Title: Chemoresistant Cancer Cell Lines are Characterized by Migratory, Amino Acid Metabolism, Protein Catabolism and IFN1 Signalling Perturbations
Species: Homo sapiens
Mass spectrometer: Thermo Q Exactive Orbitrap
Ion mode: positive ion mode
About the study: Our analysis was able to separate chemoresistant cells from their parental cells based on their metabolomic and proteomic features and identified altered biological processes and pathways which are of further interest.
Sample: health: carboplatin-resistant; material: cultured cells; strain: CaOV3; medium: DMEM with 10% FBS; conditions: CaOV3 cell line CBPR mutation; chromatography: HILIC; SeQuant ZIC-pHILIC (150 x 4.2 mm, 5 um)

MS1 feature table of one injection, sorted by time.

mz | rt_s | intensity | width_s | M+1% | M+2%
314.181 | 271 | 5.5e6 | 4 | - | -
158.118 | 271 | 5.0e6 | 4 | - | -
183.138 | 271 | 4.3e6 | 4 | - | -
277.118 | 271 | 4.3e6 | 4 | - | -
219.123 | 271 | 4.0e6 | 4 | - | -
186.113 | 271 | 4.0e6 | 4 | - | -
514.250 | 271 | 3.9e6 | 5 | 54 | -
911.242 | 271 | 3.5e6 | 4 | 35 | -
304.158 | 271 | 3.3e6 | 4 | - | -
299.106 | 271 | 3.1e6 | 4 | - | -
190.054 | 271 | 3.0e6 | 7 | - | -
229.155 | 271 | 3.0e6 | 4 | - | -
91.055 | 271 | 2.4e6 | 9 | - | -
212.149 | 271 | 2.2e6 | 5 | - | -
174.113 | 271 | 1.9e6 | 3 | - | -
120.081 | 271 | 1.8e6 | 4 | - | -
288.217 | 271 | 1.8e6 | 4 | - | -
208.097 | 271 | 1.7e6 | 4 | - | -
186.059 | 271 | 1.6e6 | 3 | - | -
169.086 | 271 | 1.6e6 | 4 | - | -
297.090 | 271 | 1.5e6 | 7 | - | -
130.086 | 271 | 1.5e6 | 5 | - | -
143.070 | 271 | 1.3e6 | 3 | - | -
296.135 | 271 | 1.2e6 | 12 | - | -
300.707 | 271 | 1.2e6 | 4 | - | -
378.177 | 271 | 1.0e6 | 3 | - | -
185.117 | 271 | 1.0e6 | 11 | - | -
269.138 | 271 | 1.0e6 | 6 | - | -
192.102 | 271 | 1.0e6 | 4 | - | -
187.097 | 271 | 9.8e5 | 5 | - | -
202.107 | 271 | 9.5e5 | 5 | - | -
166.086 | 271 | 9.2e5 | 7 | - | -
517.041 | 271 | 2.9e6 | 9 | - | -
520.041 | 271 | 1.6e6 | 11 | 40 | -
1032.369 | 271 | 1.0e6 | 5 | - | -
290.142 | 271 | 9.4e5 | 8 | - | -
260.186 | 272 | 4.6e6 | 9 | 24 | -
518.044 | 272 | 2.7e6 | 11 | - | -
519.039 | 273 | 1.9e6 | 9 | - | -
680.475 | 273 | 1.1e6 | 10 | - | -
478.108 | 274 | 5.3e6 | 9 | 23 | 11
619.988 | 274 | 1.3e6 | 16 | 50 | -
209.165 | 274 | 1.0e6 | 11 | - | -
114.030 | 274 | 9.0e5 | 7 | - | -
267.145 | 275 | 3.6e6 | 16 | - | -
462.349 | 275 | 2.9e6 | 12 | 65 | -
160.097 | 275 | 1.5e6 | 12 | - | -
1097.999 | 275 | 8.8e5 | 8 | 75 | -
162.059 | 276 | 2.3e6 | 13 | - | -
222.080 | 276 | 1.8e6 | 10 | - | -
270.155 | 276 | 1.8e6 | 7 | - | -
581.968 | 277 | 1.2e6 | 20 | - | -
341.305 | 277 | 1.0e6 | 17 | - | -
112.087 | 278 | 2.2e6 | 13 | - | -
87.400 | 278 | 1.7e6 | 13 | - | -
813.684 | 278 | 1.4e6 | 59 | - | -
579.969 | 278 | 1.4e6 | 19 | - | -
586.539 | 278 | 1.3e6 | 40 | - | -
170.118 | 278 | 1.1e6 | 15 | - | -
621.987 | 278 | 9.4e5 | 18 | 64 | 66
480.316 | 279 | 8.5e5 | 19 | - | -
190.108 | 280 | 5.1e6 | 10 | 13 | -
359.315 | 280 | 4.1e6 | 17 | 27 | -
188.128 | 280 | 1.3e6 | 24 | - | -
137.071 | 280 | 1.2e6 | 49 | - | -
132.965 | 280 | 1.2e6 | 8 | - | -
144.102 | 280 | 1.1e6 | 15 | - | -
144.066 | 281 | 4.1e6 | 15 | - | -
214.091 | 281 | 3.9e6 | 66 | - | -
174.058 | 281 | 1.6e6 | 10 | - | -
395.215 | 281 | 1.5e6 | 20 | - | -
150.059 | 281 | 1.5e6 | 9 | - | -
158.081 | 281 | 9.0e5 | 12 | - | -
381.297 | 282 | 2.3e6 | 37 | 34 | -
752.406 | 282 | 1.5e6 | 29 | - | -
692.558 | 282 | 9.2e5 | 22 | - | -
780.551 | 282 | 9.1e5 | 23 | - | -
178.086 | 284 | 1.9e6 | 52 | - | -
748.611 | 284 | 1.1e6 | 18 | - | -
290.103 | 284 | 9.7e5 | 14 | - | -
750.406 | 285 | 2.8e6 | 39 | - | -
355.223 | 285 | 1.6e6 | 24 | - | -
418.291 | 285 | 1.4e6 | 18 | - | -
253.991 | 285 | 9.6e5 | 11 | - | -
617.406 | 285 | 8.9e5 | 15 | - | -
353.117 | 286 | 4.8e6 | 12 | 25 | -
180.066 | 286 | 3.3e6 | 15 | - | -
1069.669 | 286 | 9.0e5 | 13 | - | -
144.963 | 287 | 1.5e6 | 3 | - | -
951.043 | 288 | 9.3e5 | 6 | - | -
616.406 | 290 | 2.8e6 | 15 | - | -
145.002 | 290 | 2.3e6 | 5 | - | -
144.960 | 290 | 1.6e6 | 11 | - | -
348.773 | 290 | 1.3e6 | 20 | - | -
147.000 | 290 | 1.0e6 | 14 | - | -
410.138 | 290 | 9.6e5 | 10 | - | -
128.071 | 291 | 2.6e6 | 14 | - | -
87.400 | 291 | 1.3e6 | 24 | - | -
950.598 | 291 | 9.2e5 | 18 | - | -
141.114 | 292 | 2.5e6 | 75 | - | -
